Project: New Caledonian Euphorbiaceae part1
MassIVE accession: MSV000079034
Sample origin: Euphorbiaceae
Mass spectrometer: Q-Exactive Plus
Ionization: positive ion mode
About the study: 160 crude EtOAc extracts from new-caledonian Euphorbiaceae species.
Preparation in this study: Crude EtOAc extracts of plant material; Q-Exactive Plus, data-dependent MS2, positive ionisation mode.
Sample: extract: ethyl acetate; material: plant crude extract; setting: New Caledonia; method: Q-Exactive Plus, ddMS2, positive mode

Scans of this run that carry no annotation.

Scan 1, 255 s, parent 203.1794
67.0547 ... 6; 69.0704 ... 12; 81.0702 ... 24; 91.0542 ... 7; 93.0701 ... 11; 95.0858 ... 51; 105.0700 ... 34; 107.0857 ... 27; 109.1013 ... 40; 119.0856 ... 41; 121.1012 ... 24; 123.1169 ... 10; 133.1010 ... 44; 135.1164 ... 7; 145.1006 ... 9; 146.1038 ... 6; 147.1167 ... 85; 160.1203 ... 6; 161.1324 ... 26; 175.1484 ... 13; 188.0825 ... 8; 203.1792 ... 100

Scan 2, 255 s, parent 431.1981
195.0915 ... 11; 220.0867 ... 100; 221.0901 ... 7; 237.1132 ... 21; 313.1443 ... 51; 314.1471 ... 6; 431.1975 ... 84

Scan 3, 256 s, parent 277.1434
93.0702 ... 25; 139.0754 ... 18; 151.0752 ... 27; 165.0908 ... 53; 175.0750 ... 13; 175.1117 ... 15; 177.0909 ... 18; 185.1323 ... 16; 187.1116 ... 12; 189.0910 ... 60; 189.1268 ... 24; 203.1065 ... 44; 203.1425 ... 16; 213.1270 ... 33; 215.1062 ... 47; 216.1138 ... 16; 217.1222 ... 48; 226.0984 ... 22; 231.1376 ... 100; 241.1219 ... 56; 244.1085 ... 15; 259.1325 ... 51

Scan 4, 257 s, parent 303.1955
69.0704 ... 1; 95.0857 ... 1; 107.0857 ... 1; 121.1012 ... 4; 135.0802 ... 1; 149.0596 ... 15; 149.0955 ... 1; 150.0628 ... 1; 161.0959 ... 1; 163.1118 ... 1; 173.0961 ... 1; 175.0752 ... 1; 175.1116 ... 4; 187.1118 ... 1; 189.0908 ... 2; 191.1063 ... 1; 199.1116 ... 11; 200.1151 ... 1; 201.1273 ... 1; 213.1275 ... 1; 267.1736 ... 1; 303.1952 ... 100

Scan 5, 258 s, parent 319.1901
95.0860 ... 11; 107.0859 ... 9; 135.0804 ... 18; 149.0958 ... 9; 173.0963 ... 8; 187.1117 ... 28; 189.0914 ... 8; 199.1115 ... 25; 201.0916 ... 8; 213.1272 ... 20; 215.1067 ... 35; 223.1119 ... 17; 227.1083 ... 14; 227.1429 ... 61; 241.1221 ... 29; 241.1582 ... 16; 242.1290 ... 8; 255.1741 ... 59; 265.1585 ... 18; 283.1693 ... 100; 301.1801 ... 39; 319.1889 ... 21

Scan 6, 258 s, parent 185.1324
55.0549 ... 4; 93.0700 ... 3; 105.0701 ... 5; 113.9638 ... 2; 114.9564 ... 3; 115.9641 ... 2; 116.9722 ... 4; 117.9799 ... 6; 128.0621 ... 3; 129.0699 ... 13; 131.0855 ... 5; 141.0696 ... 2; 142.0776 ... 10; 143.0854 ... 44; 144.0907 ... 3; 155.0854 ... 2; 156.0933 ... 12; 157.1010 ... 53; 158.1043 ... 3; 170.1088 ... 16; 171.1150 ... 2; 185.1323 ... 100

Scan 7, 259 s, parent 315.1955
64.9249 ... 8; 95.0859 ... 8; 105.0701 ... 23; 107.0858 ... 8; 119.0856 ... 8; 121.1013 ... 14; 123.1169 ... 14; 135.0805 ... 14; 137.0961 ... 10; 147.0801 ... 16; 157.1013 ... 7; 159.0804 ... 8; 161.0958 ... 9; 163.0753 ... 76; 165.1273 ... 100; 177.0914 ... 7; 189.0907 ... 29; 215.1435 ... 7; 229.1223 ... 17; 255.1367 ... 8; 297.1847 ... 11; 315.1947 ... 13

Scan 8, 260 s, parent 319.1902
81.0702 ... 17; 95.0859 ... 19; 121.0649 ... 35; 135.0805 ... 24; 187.1118 ... 33; 199.1118 ... 32; 213.1269 ... 30; 215.1065 ... 39; 223.1115 ... 17; 227.1425 ... 71; 228.1460 ... 17; 241.1220 ... 27; 241.1584 ... 20; 242.1268 ... 27; 255.1740 ... 62; 256.1779 ... 22; 265.1580 ... 17; 283.1692 ... 100; 284.1727 ... 47; 301.1796 ... 40; 302.1824 ... 16; 319.1873 ... 18

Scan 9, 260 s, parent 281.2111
55.0548 ... 3; 67.0548 ... 6; 69.0704 ... 15; 71.0497 ... 11; 79.0548 ... 10; 81.0703 ... 9; 91.0545 ... 3; 93.0702 ... 30; 95.0858 ... 47; 105.0703 ... 6; 107.0857 ... 46; 109.1013 ... 12; 111.0804 ... 3; 113.0961 ... 3; 119.0857 ... 22; 121.1013 ... 3; 123.1169 ... 12; 133.1011 ... 11; 135.1167 ... 100; 136.1201 ... 4; 147.1169 ... 10; 161.1323 ... 4

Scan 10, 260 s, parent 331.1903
97.0650 ... 9; 125.0961 ... 10; 135.0804 ... 3; 160.0883 ... 10; 163.0754 ... 9; 173.0957 ... 3; 186.1039 ... 6; 197.0966 ... 14; 199.1120 ... 7; 200.1200 ... 7; 201.1276 ... 10; 213.1279 ... 3; 216.1143 ... 11; 229.1213 ... 6; 241.1217 ... 8; 241.1588 ... 11; 265.1571 ... 3; 283.1694 ... 43; 284.1718 ... 3; 285.8524 ... 8; 298.1923 ... 100; 299.1960 ... 10

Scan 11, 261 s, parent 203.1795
67.0546 ... 9; 69.0705 ... 15; 81.0703 ... 25; 84.9601 ... 9; 91.0546 ... 10; 93.0702 ... 14; 95.0859 ... 60; 105.0701 ... 33; 107.0857 ... 35; 109.1013 ... 39; 119.0856 ... 44; 121.1013 ... 22; 123.1170 ... 10; 133.1011 ... 48; 143.0853 ... 10; 145.1011 ... 11; 146.1043 ... 8; 147.1167 ... 77; 160.1210 ... 8; 161.1323 ... 31; 175.1481 ... 11; 203.1794 ... 100

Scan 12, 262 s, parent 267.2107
69.0705 ... 8; 95.0858 ... 8; 107.0858 ... 8; 109.1012 ... 7; 119.0856 ... 8; 131.0854 ... 7; 145.1010 ... 15; 157.1011 ... 10; 159.1167 ... 15; 169.1010 ... 14; 171.1166 ... 12; 173.1325 ... 9; 183.1167 ... 20; 185.1322 ... 13; 197.1323 ... 31; 199.1478 ... 11; 211.1479 ... 27; 212.1553 ... 9; 225.1638 ... 15; 239.1788 ... 8; 252.1867 ... 7; 267.2104 ... 100

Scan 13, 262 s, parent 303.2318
81.0703 ... 38; 95.0858 ... 47; 105.0700 ... 30; 107.0857 ... 41; 109.1011 ... 41; 119.0856 ... 35; 121.1012 ... 75; 133.1011 ... 41; 135.1169 ... 58; 145.1012 ... 39; 147.1165 ... 37; 149.0597 ... 100; 149.0962 ... 83; 173.1320 ... 30; 175.1118 ... 44; 199.1115 ... 69; 229.1585 ... 38; 243.0660 ... 31; 271.0604 ... 32; 285.2199 ... 39; 288.0631 ... 56; 303.2303 ... 49

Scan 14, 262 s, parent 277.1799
57.0705 ... 11; 105.0700 ... 9; 107.0859 ... 10; 119.0855 ... 13; 121.0650 ... 14; 121.1014 ... 9; 135.1169 ... 15; 145.1009 ... 9; 157.1012 ... 13; 159.1166 ... 15; 171.1172 ... 9; 175.1122 ... 9; 179.1067 ... 9; 187.1119 ... 9; 189.1273 ... 15; 199.1482 ... 9; 217.1585 ... 15; 231.1740 ... 21; 235.1691 ... 100; 241.1575 ... 10; 259.1690 ... 52; 277.1792 ... 40

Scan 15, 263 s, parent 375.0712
64.9239 ... 4; 271.0237 ... 3; 286.0463 ... 4; 288.0630 ... 3; 301.0342 ... 3; 303.0856 ... 2; 314.0413 ... 5; 315.0498 ... 3; 316.0579 ... 7; 317.0292 ... 2; 326.0423 ... 5; 329.0296 ... 16; 331.0444 ... 6; 342.0369 ... 66; 343.0419 ... 5; 344.0527 ... 23; 345.0233 ... 21; 347.0774 ... 3; 359.0398 ... 7; 360.0474 ... 100; 361.0522 ... 6; 375.0709 ... 84

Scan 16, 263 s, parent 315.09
285.0388 ... 83; 286.0425 ... 6; 300.0623 ... 100; 301.0657 ... 7; 315.0858 ... 91

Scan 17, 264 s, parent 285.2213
81.0702 ... 31; 93.0701 ... 24; 95.0857 ... 49; 105.0700 ... 28; 107.0857 ... 32; 109.1013 ... 29; 119.0853 ... 32; 121.1011 ... 31; 123.1167 ... 24; 131.0857 ... 37; 145.1010 ... 48; 147.1168 ... 27; 157.1009 ... 28; 159.1166 ... 35; 171.1165 ... 31; 173.1322 ... 35; 183.1168 ... 27; 187.1476 ... 27; 197.1322 ... 37; 211.1481 ... 26; 267.2103 ... 100; 285.2206 ... 99

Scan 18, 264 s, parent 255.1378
65.0889 ... 3; 72.0813 ... 3; 185.0958 ... 100; 186.0997 ... 6; 211.1117 ... 8; 212.1185 ... 4; 213.1270 ... 4; 222.1036 ... 18; 227.1420 ... 4; 237.1270 ... 23; 238.1306 ... 2; 240.1143 ... 4; 255.1375 ... 34

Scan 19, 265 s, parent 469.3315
63.8962 ... 46; 81.0703 ... 29; 93.0702 ... 24; 95.0858 ... 70; 107.0857 ... 70; 109.1013 ... 52; 119.0855 ... 47; 121.1012 ... 85; 123.1166 ... 27; 133.1011 ... 37; 135.1167 ... 99; 147.1168 ... 42; 149.1325 ... 52; 161.1325 ... 35; 163.1480 ... 55; 173.1324 ... 28; 175.1482 ... 38; 189.1634 ... 100; 191.1788 ... 36; 201.1640 ... 34; 203.1792 ... 46; 423.3262 ... 24

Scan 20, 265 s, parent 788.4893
184.0746 ... 4; 232.1144 ... 3; 575.3585 ... 5; 583.2696 ... 3; 647.4002 ... 5; 688.4338 ... 38; 689.4391 ... 7; 716.4310 ... 76; 717.4317 ... 6; 760.4897 ... 22; 770.4780 ... 8; 788.4884 ... 100

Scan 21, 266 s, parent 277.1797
81.0704 ... 31; 93.0702 ... 41; 95.0859 ... 42; 105.0702 ... 59; 107.0858 ... 49; 109.1014 ... 20; 117.0701 ... 22; 119.0857 ... 62; 121.1013 ... 26; 131.0855 ... 46; 133.1012 ... 60; 143.0854 ... 75; 145.1011 ... 40; 147.1168 ... 40; 157.1011 ... 94; 159.1167 ... 100; 161.0959 ... 24; 171.1167 ... 25; 189.1636 ... 35; 199.1480 ... 53; 217.1586 ... 83; 277.1792 ... 60

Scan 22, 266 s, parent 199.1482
55.0549 ... 4; 69.0705 ... 10; 81.0705 ... 4; 91.0546 ... 4; 93.0703 ... 12; 105.0702 ... 21; 107.0860 ... 9; 119.0858 ... 12; 128.0620 ... 4; 129.0701 ... 14; 131.0856 ... 9; 142.0776 ... 7; 143.0856 ... 56; 144.0891 ... 4; 145.1013 ... 6; 156.0931 ... 3; 157.1012 ... 68; 158.1046 ... 4; 170.1094 ... 5; 171.1169 ... 20; 184.1248 ... 7; 199.1482 ... 100

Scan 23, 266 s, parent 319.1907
69.0705 ... 20; 81.0704 ... 21; 93.0703 ... 32; 95.0860 ... 30; 105.0702 ... 58; 107.0858 ... 38; 119.0859 ... 39; 129.0701 ... 17; 131.0858 ... 32; 133.1012 ... 36; 143.0856 ... 89; 144.0888 ... 22; 145.1012 ... 39; 157.1012 ... 100; 158.1046 ... 35; 159.1169 ... 25; 171.1166 ... 25; 189.1637 ... 24; 199.1482 ... 94; 200.1516 ... 46; 217.1589 ... 50; 218.1620 ... 17

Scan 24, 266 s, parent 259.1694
69.0705 ... 15; 81.0704 ... 11; 91.0546 ... 7; 93.0703 ... 21; 95.0858 ... 10; 105.0702 ... 39; 107.0859 ... 19; 119.0857 ... 21; 129.0700 ... 24; 131.0856 ... 21; 133.1013 ... 6; 142.0779 ... 11; 143.0856 ... 87; 145.1012 ... 14; 157.1012 ... 100; 158.1049 ... 7; 159.1169 ... 7; 171.1167 ... 36; 184.1242 ... 9; 199.1481 ... 93; 217.1586 ... 26; 259.1687 ... 17

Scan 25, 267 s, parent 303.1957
81.0704 ... 1; 95.0858 ... 1; 105.0702 ... 1; 109.1011 ... 1; 121.1014 ... 3; 133.1014 ... 1; 145.1011 ... 1; 149.0597 ... 18; 150.0632 ... 1; 175.0754 ... 1; 175.1120 ... 1; 187.1122 ... 1; 191.1067 ... 1; 199.1118 ... 12; 200.1152 ... 1; 201.1269 ... 1; 213.1273 ... 1; 215.1075 ... 1; 225.1279 ... 1; 267.1742 ... 2; 285.1851 ... 1; 303.1956 ... 100

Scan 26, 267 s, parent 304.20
95.0858 ... 3; 109.1013 ... 2; 121.1013 ... 8; 135.0806 ... 2; 149.0597 ... 72; 150.0630 ... 9; 173.0961 ... 2; 175.0754 ... 6; 175.1116 ... 4; 187.1116 ... 4; 191.1063 ... 3; 199.1117 ... 45; 200.1150 ... 10; 201.1278 ... 3; 211.1115 ... 2; 213.1272 ... 3; 225.1273 ... 3; 227.1431 ... 2; 267.1741 ... 6; 268.1775 ... 2; 285.1846 ... 3; 304.1986 ... 100

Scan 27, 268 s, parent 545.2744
52.9253 ... 2; 87.9492 ... 2; 213.9029 ... 2; 517.2794 ... 13; 545.2733 ... 100

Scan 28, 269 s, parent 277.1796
65.0498 ... 30; 81.0702 ... 46; 93.0704 ... 51; 95.0860 ... 55; 105.0702 ... 62; 107.0859 ... 58; 111.0808 ... 29; 119.0858 ... 60; 121.1013 ... 35; 131.0857 ... 40; 133.1014 ... 59; 143.0854 ... 63; 145.1009 ... 50; 147.1167 ... 35; 157.1010 ... 95; 159.1168 ... 69; 161.0960 ... 28; 171.1167 ... 29; 189.1637 ... 35; 199.1478 ... 42; 217.1588 ... 93; 277.1787 ... 100

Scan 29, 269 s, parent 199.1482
69.0705 ... 7; 74.0968 ... 10; 91.0545 ... 5; 93.0702 ... 9; 105.0701 ... 16; 107.0857 ... 9; 119.0857 ... 8; 125.0025 ... 5; 128.9505 ... 14; 129.0699 ... 11; 135.9454 ... 6; 142.0777 ... 8; 143.0854 ... 45; 145.1008 ... 5; 146.9612 ... 7; 156.0936 ... 7; 157.1010 ... 67; 158.1044 ... 5; 171.1166 ... 19; 184.0885 ... 6; 184.1244 ... 6; 199.1480 ... 100

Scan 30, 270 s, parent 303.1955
64.9269 ... 3; 95.0853 ... 1; 109.1011 ... 1; 121.0648 ... 2; 121.1017 ... 2; 149.0595 ... 18; 175.0752 ... 2; 175.1112 ... 1; 187.1113 ... 1; 199.1115 ... 11; 201.1270 ... 1; 213.1275 ... 1; 225.1272 ... 1; 227.1436 ... 1; 267.1740 ... 2; 285.1843 ... 1; 303.1951 ... 100

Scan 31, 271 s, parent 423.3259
81.0704 ... 34; 95.0858 ... 65; 107.0857 ... 42; 109.1014 ... 39; 119.0857 ... 39; 121.1012 ... 39; 135.1167 ... 29; 145.1008 ... 25; 147.1167 ... 25; 149.1323 ... 25; 161.1325 ... 27; 163.1479 ... 32; 173.1320 ... 24; 177.1642 ... 26; 187.1478 ... 24; 189.1631 ... 23; 201.1634 ... 32; 203.1794 ... 23; 281.2262 ... 49; 362.2959 ... 32; 377.3201 ... 100; 423.3250 ... 59

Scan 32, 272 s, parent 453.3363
81.0703 ... 34; 93.0703 ... 30; 95.0858 ... 67; 105.0699 ... 30; 107.0857 ... 62; 109.1014 ... 45; 119.0855 ... 63; 121.1013 ... 46; 133.1010 ... 56; 135.1170 ... 33; 145.1010 ... 41; 147.1166 ... 33; 149.1322 ... 34; 159.1167 ... 52; 161.1321 ... 34; 173.1323 ... 38; 175.1475 ... 35; 187.1479 ... 48; 189.1636 ... 69; 201.1636 ... 100; 213.1635 ... 37; 215.1790 ... 33

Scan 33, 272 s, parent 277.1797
81.0702 ... 22; 93.0702 ... 40; 95.0858 ... 31; 105.0701 ... 33; 107.0856 ... 34; 109.0650 ... 32; 109.1013 ... 29; 119.0856 ... 35; 121.0648 ... 52; 121.1012 ... 32; 133.1010 ... 39; 135.0803 ... 45; 135.1169 ... 23; 143.0855 ... 21; 147.0803 ... 30; 147.1166 ... 22; 157.1009 ... 39; 159.1167 ... 25; 161.0959 ... 100; 175.1115 ... 49; 189.1635 ... 19; 217.1587 ... 33

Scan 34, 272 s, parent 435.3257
81.0703 ... 47; 95.0858 ... 91; 107.0857 ... 72; 109.1013 ... 89; 119.0856 ... 100; 121.1013 ... 56; 133.1009 ... 53; 135.1168 ... 38; 145.1011 ... 55; 147.1165 ... 54; 149.1323 ... 43; 159.1165 ... 57; 161.1323 ... 37; 173.1323 ... 60; 175.1479 ... 52; 187.1480 ... 46; 189.1632 ... 40; 199.1480 ... 46; 201.1633 ... 74; 213.1632 ... 35; 389.3198 ... 86; 435.3252 ... 74

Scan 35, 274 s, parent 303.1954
63.9338 ... 5; 81.0703 ... 3; 93.0703 ... 4; 95.0856 ... 4; 105.0700 ... 3; 107.0855 ... 5; 109.1014 ... 4; 119.0854 ... 3; 121.1011 ... 6; 131.0856 ... 3; 133.1011 ... 3; 145.1014 ... 4; 149.0595 ... 21; 171.1166 ... 3; 185.1319 ... 3; 187.1116 ... 2; 199.1114 ... 13; 201.1270 ... 2; 248.0909 ... 3; 267.1740 ... 3; 285.2199 ... 3; 303.1949 ... 100

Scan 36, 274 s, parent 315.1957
71.0497 ... 42; 95.0494 ... 50; 105.0701 ... 39; 119.0855 ... 63; 131.0854 ... 23; 143.0855 ... 23; 145.1008 ... 22; 147.0802 ... 100; 149.0960 ... 30; 157.1010 ... 35; 161.0957 ... 27; 167.1065 ... 25; 171.1166 ... 43; 173.0959 ... 28; 185.1322 ... 25; 199.1118 ... 38; 201.1269 ... 22; 213.1272 ... 89; 227.1425 ... 22; 245.1531 ... 83; 287.1991 ... 24; 315.1948 ... 25

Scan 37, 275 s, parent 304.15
64.9268 ... 3; 95.0856 ... 3; 105.0702 ... 3; 109.1010 ... 2; 121.1012 ... 3; 149.0597 ... 8; 157.1010 ... 3; 190.0860 ... 2; 199.1115 ... 6; 216.0658 ... 4; 217.0729 ... 14; 218.0807 ... 4; 248.0915 ... 100; 249.0952 ... 6

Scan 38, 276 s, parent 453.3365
81.0703 ... 50; 93.0702 ... 24; 95.0857 ... 84; 105.0700 ... 22; 107.0854 ... 81; 109.1010 ... 58; 119.0856 ... 84; 121.1012 ... 70; 133.1012 ... 68; 135.1164 ... 51; 145.1008 ... 69; 147.1165 ... 61; 159.1166 ... 55; 161.1319 ... 54; 173.1322 ... 46; 175.1480 ... 44; 187.1481 ... 47; 189.1635 ... 63; 201.1638 ... 100; 203.1787 ... 40; 213.1628 ... 51; 215.1789 ... 53

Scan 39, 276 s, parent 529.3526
81.0703 ... 62; 93.0700 ... 35; 95.0858 ... 77; 105.0697 ... 39; 107.0858 ... 74; 109.1013 ... 48; 119.0856 ... 93; 121.1013 ... 46; 131.0855 ... 36; 133.1007 ... 53; 145.1008 ... 75; 147.1167 ... 45; 159.1166 ... 73; 161.1326 ... 51; 173.1325 ... 43; 175.1480 ... 48; 185.1323 ... 50; 187.1479 ... 97; 199.1475 ... 67; 201.1638 ... 100; 203.1432 ... 57; 213.1636 ... 38

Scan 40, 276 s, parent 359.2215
81.0702 ... 15; 93.0701 ... 18; 95.0858 ... 17; 105.0700 ... 16; 107.0857 ... 20; 117.0699 ... 16; 119.0856 ... 25; 123.0805 ... 16; 129.0698 ... 29; 131.0854 ... 32; 133.1010 ... 16; 143.0854 ... 85; 145.1009 ... 27; 157.1008 ... 18; 169.1013 ... 16; 171.1165 ... 100; 183.1166 ... 24; 197.1322 ... 19; 231.1374 ... 16; 253.1948 ... 25; 281.1893 ... 20; 299.1614 ... 22

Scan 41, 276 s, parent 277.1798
67.0548 ... 11; 69.0704 ... 8; 81.0704 ... 12; 83.0496 ... 15; 93.0702 ... 17; 95.0857 ... 13; 105.0701 ... 20; 107.0857 ... 14; 109.1013 ... 17; 119.0856 ... 15; 121.0649 ... 28; 121.1011 ... 14; 133.1010 ... 20; 135.0802 ... 29; 147.0802 ... 19; 147.1166 ... 11; 157.1010 ... 29; 159.1167 ... 9; 161.0958 ... 100; 175.1115 ... 81; 199.1480 ... 13; 217.1584 ... 26

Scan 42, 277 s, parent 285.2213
81.0703 ... 32; 93.0700 ... 24; 95.0859 ... 35; 105.0699 ... 39; 107.0857 ... 31; 109.1012 ... 28; 119.0857 ... 28; 121.1012 ... 29; 131.0854 ... 46; 133.1010 ... 30; 135.1168 ... 27; 143.0857 ... 22; 145.1011 ... 32; 157.1012 ... 26; 171.1162 ... 30; 197.1321 ... 75; 199.1481 ... 30; 225.1629 ... 26; 227.1795 ... 38; 239.1793 ... 76; 267.2105 ... 35; 285.2206 ... 100

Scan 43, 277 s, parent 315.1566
60.0449 ... 7; 71.0496 ... 6; 81.0702 ... 7; 95.0858 ... 9; 105.0702 ... 10; 107.0856 ... 12; 119.0853 ... 12; 121.1013 ... 7; 125.0960 ... 9; 131.0855 ... 37; 145.1010 ... 25; 147.0802 ... 12; 161.0962 ... 7; 173.1322 ... 21; 187.1477 ... 14; 191.1437 ... 10; 213.1268 ... 12; 245.1533 ... 7; 255.1353 ... 100; 256.1389 ... 8; 297.1838 ... 6; 315.1562 ... 79

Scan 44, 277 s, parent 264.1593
57.0705 ... 17; 81.0339 ... 9; 81.0703 ... 2; 93.0336 ... 6; 95.0494 ... 20; 111.0441 ... 11; 123.0440 ... 99; 124.0471 ... 4; 149.0231 ... 25; 166.0496 ... 100; 167.0535 ... 4; 264.1588 ... 13

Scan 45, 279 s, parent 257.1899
55.0549 ... 14; 57.0707 ... 8; 69.0704 ... 27; 83.0859 ... 18; 95.0859 ... 5; 97.1015 ... 18; 109.1014 ... 5; 111.1168 ... 6; 121.0648 ... 36; 123.1167 ... 5; 135.0801 ... 7; 147.0803 ... 32; 149.0955 ... 6; 159.0802 ... 32; 161.0959 ... 62; 173.0959 ... 100; 174.0993 ... 7; 175.1114 ... 23; 187.1114 ... 48; 201.1272 ... 34; 215.1432 ... 9; 257.1897 ... 24

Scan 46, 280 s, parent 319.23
95.0859 ... 19; 105.0701 ... 30; 107.0858 ... 45; 109.1013 ... 19; 119.0853 ... 29; 121.1011 ... 26; 131.0853 ... 16; 133.1012 ... 26; 135.0805 ... 37; 145.1010 ... 22; 147.1166 ... 49; 149.0962 ... 13; 155.0699 ... 100; 157.1007 ... 20; 159.1166 ... 47; 161.1322 ... 18; 187.1479 ... 60; 199.1474 ... 21; 255.2115 ... 14; 259.1668 ... 15; 283.2050 ... 28; 301.2162 ... 19

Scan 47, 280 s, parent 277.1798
81.0703 ... 28; 93.0702 ... 41; 95.0859 ... 35; 105.0701 ... 53; 107.0856 ... 45; 109.1011 ... 24; 119.0854 ... 48; 121.0650 ... 29; 121.1011 ... 26; 133.1010 ... 71; 135.1166 ... 26; 143.0853 ... 25; 147.1170 ... 34; 149.0959 ... 23; 157.1010 ... 67; 159.1165 ... 32; 161.0959 ... 100; 173.1319 ... 33; 175.1118 ... 62; 189.1635 ... 27; 199.1481 ... 37; 217.1587 ... 61

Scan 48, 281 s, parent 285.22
69.0704 ... 21; 81.0703 ... 37; 93.0702 ... 22; 95.0859 ... 35; 97.0651 ... 32; 105.0701 ... 36; 107.0857 ... 20; 119.0857 ... 29; 121.1013 ... 20; 131.0854 ... 34; 133.1012 ... 23; 145.1010 ... 36; 147.1167 ... 44; 157.1011 ... 19; 159.1166 ... 39; 173.1325 ... 19; 197.1326 ... 21; 199.1480 ... 25; 227.1792 ... 35; 239.1792 ... 38; 267.2104 ... 54; 285.2210 ... 100

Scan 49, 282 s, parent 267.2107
81.0703 ... 13; 95.0859 ... 16; 105.0700 ... 9; 107.0858 ... 8; 109.1015 ... 10; 119.0857 ... 10; 131.0855 ... 12; 133.1014 ... 7; 143.0855 ... 10; 145.1012 ... 13; 157.1010 ... 14; 159.1168 ... 13; 169.1010 ... 10; 171.1168 ... 13; 173.1325 ... 10; 183.1166 ... 11; 185.1324 ... 13; 197.1326 ... 14; 211.1480 ... 18; 225.1636 ... 15; 239.1792 ... 17; 267.2105 ... 100

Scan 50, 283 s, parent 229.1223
91.0546 ... 3; 105.0701 ... 100; 106.0734 ... 5; 123.0804 ... 2; 137.0596 ... 11; 151.0753 ... 43; 229.1223 ... 8

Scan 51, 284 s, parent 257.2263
67.0548 ... 10; 69.0704 ... 10; 81.0703 ... 100; 93.0702 ... 47; 95.0858 ... 15; 105.0700 ... 19; 107.0857 ... 19; 109.1014 ... 13; 119.0856 ... 19; 121.1013 ... 15; 123.1169 ... 7; 131.0855 ... 7; 133.1010 ... 12; 135.1167 ... 9; 145.1010 ... 11; 147.1169 ... 9; 159.1168 ... 7; 161.1323 ... 26; 173.1323 ... 17; 187.1480 ... 11; 201.1639 ... 8; 257.2260 ... 27

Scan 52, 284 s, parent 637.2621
176.0439 ... 6; 189.0522 ... 15; 191.0308 ... 2; 203.0683 ... 3; 204.0393 ... 21; 205.0469 ... 67; 206.0507 ... 7; 213.0878 ... 11; 216.0755 ... 9; 229.0837 ... 9; 232.0704 ... 5; 233.0789 ... 2; 244.1072 ... 10; 245.1138 ... 5; 273.1094 ... 5; 397.1606 ... 6; 411.1411 ... 26; 423.1805 ... 2; 425.1573 ... 7; 426.1649 ... 100; 427.1686 ... 12; 637.2596 ... 18

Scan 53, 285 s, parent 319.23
83.0859 ... 60; 95.0858 ... 90; 105.0701 ... 77; 107.0857 ... 99; 109.1013 ... 66; 119.0856 ... 100; 121.1010 ... 61; 131.0854 ... 68; 133.1011 ... 73; 135.0804 ... 87; 136.0838 ... 57; 145.1008 ... 81; 147.1169 ... 60; 173.1326 ... 74; 204.1100 ... 67; 214.1305 ... 67; 216.1100 ... 79; 219.1378 ... 69; 228.1464 ... 70; 240.1464 ... 62; 258.1567 ... 67; 300.1676 ... 90

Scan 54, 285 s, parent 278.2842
55.0549 ... 10; 67.0548 ... 15; 69.0704 ... 8; 81.0703 ... 19; 83.0859 ... 10; 93.0702 ... 4; 95.0859 ... 26; 97.1017 ... 4; 107.0856 ... 3; 109.1015 ... 10; 112.1123 ... 7; 119.0858 ... 3; 121.1012 ... 3; 123.1170 ... 3; 131.0854 ... 1; 145.1012 ... 2; 147.1164 ... 2; 149.0230 ... 6; 154.1589 ... 7; 159.1168 ... 3; 224.9844 ... 3; 278.2839 ... 100

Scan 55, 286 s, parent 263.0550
174.0309 ... 13; 190.0256 ... 6; 192.0413 ... 6; 205.0127 ... 4; 220.0364 ... 13; 230.0208 ... 17; 233.0079 ... 14; 248.0313 ... 100; 249.0345 ... 7; 263.0547 ... 73

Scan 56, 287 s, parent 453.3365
81.0703 ... 50; 93.0702 ... 31; 95.0858 ... 86; 107.0858 ... 63; 109.1013 ... 100; 119.0856 ... 65; 121.1014 ... 60; 123.1169 ... 26; 133.1009 ... 38; 135.1169 ... 31; 145.1009 ... 34; 147.1166 ... 35; 149.1319 ... 38; 159.1163 ... 31; 161.1324 ... 32; 173.1321 ... 30; 175.1483 ... 28; 187.1482 ... 47; 201.1635 ... 56; 213.1633 ... 27; 253.1951 ... 24; 407.3311 ... 39

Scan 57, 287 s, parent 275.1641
69.0704 ... 6; 81.0703 ... 24; 91.0545 ... 9; 93.0702 ... 21; 95.0859 ... 17; 105.0701 ... 22; 107.0857 ... 21; 117.0700 ... 9; 119.0492 ... 100; 119.0856 ... 44; 121.0650 ... 8; 131.0855 ... 55; 133.1011 ... 23; 145.1011 ... 72; 147.0804 ... 6; 159.1168 ... 24; 173.0957 ... 7; 173.1323 ... 10; 187.1479 ... 52; 215.1429 ... 27; 233.1534 ... 11; 275.1640 ... 44

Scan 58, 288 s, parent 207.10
105.0701 ... 3; 115.9642 ... 19; 133.1012 ... 6; 133.9748 ... 5; 146.0722 ... 3; 161.0959 ... 66; 162.0993 ... 5; 179.1066 ... 8; 184.9690 ... 3; 189.0908 ... 100; 190.0942 ... 7; 207.1013 ... 31

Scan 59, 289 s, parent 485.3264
55.0549 ... 39; 83.0860 ... 48; 95.0857 ... 73; 107.0857 ... 53; 109.1013 ... 100; 119.0857 ... 48; 121.1010 ... 48; 127.1118 ... 62; 145.1008 ... 43; 161.1323 ... 38; 163.1476 ... 41; 173.1322 ... 50; 187.1479 ... 87; 189.1631 ... 48; 191.1428 ... 56; 201.1637 ... 54; 205.1585 ... 80; 215.1427 ... 37; 279.2099 ... 55; 393.3145 ... 64; 421.3097 ... 76; 467.3166 ... 44

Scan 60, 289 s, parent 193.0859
55.0185 ... 4; 79.0547 ... 15; 91.0547 ... 7; 103.0544 ... 11; 105.0701 ... 100; 107.0497 ... 5; 109.0648 ... 5; 115.0547 ... 5; 118.0413 ... 9; 122.0728 ... 4; 132.0572 ... 5; 133.0647 ... 85; 135.0436 ... 5; 135.0805 ... 16; 137.0596 ... 27; 148.0516 ... 6; 150.0674 ... 37; 161.0591 ... 5; 165.0909 ... 69; 175.0758 ... 5; 178.0619 ... 6; 193.0858 ... 32

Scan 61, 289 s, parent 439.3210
95.0859 ... 92; 107.0858 ... 60; 109.1013 ... 85; 119.0856 ... 53; 121.1014 ... 61; 133.1012 ... 43; 135.1168 ... 54; 147.1165 ... 40; 159.1165 ... 48; 161.1320 ... 47; 171.1167 ... 39; 173.1323 ... 61; 187.1482 ... 54; 201.1636 ... 59; 213.1626 ... 39; 215.1794 ... 61; 227.1789 ... 100; 239.1792 ... 47; 245.1896 ... 57; 267.2101 ... 47; 273.1847 ... 39; 393.3153 ... 91

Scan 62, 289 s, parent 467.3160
95.0859 ... 56; 107.0858 ... 33; 109.1015 ... 50; 119.0856 ... 54; 133.1011 ... 34; 145.1009 ... 41; 159.1170 ... 44; 161.1325 ... 39; 163.1116 ... 44; 163.1483 ... 35; 173.1322 ... 42; 175.1478 ... 42; 177.1637 ... 33; 187.1479 ... 100; 189.1640 ... 36; 199.1478 ... 39; 201.1634 ... 78; 205.1584 ... 99; 215.1429 ... 32; 279.2103 ... 52; 421.3120 ... 37; 449.3044 ... 35

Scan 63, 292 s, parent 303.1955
69.0704 ... 32; 95.0858 ... 49; 107.0857 ... 58; 109.1014 ... 38; 119.0856 ... 68; 121.1012 ... 57; 133.1011 ... 36; 135.0805 ... 35; 145.1010 ... 52; 159.1166 ... 64; 161.1322 ... 48; 163.1115 ... 41; 171.1168 ... 36; 173.1323 ... 53; 187.1118 ... 44; 189.1273 ... 100; 215.1794 ... 48; 243.1741 ... 45; 257.1895 ... 42; 259.2054 ... 52; 285.1850 ... 56; 303.1954 ... 37
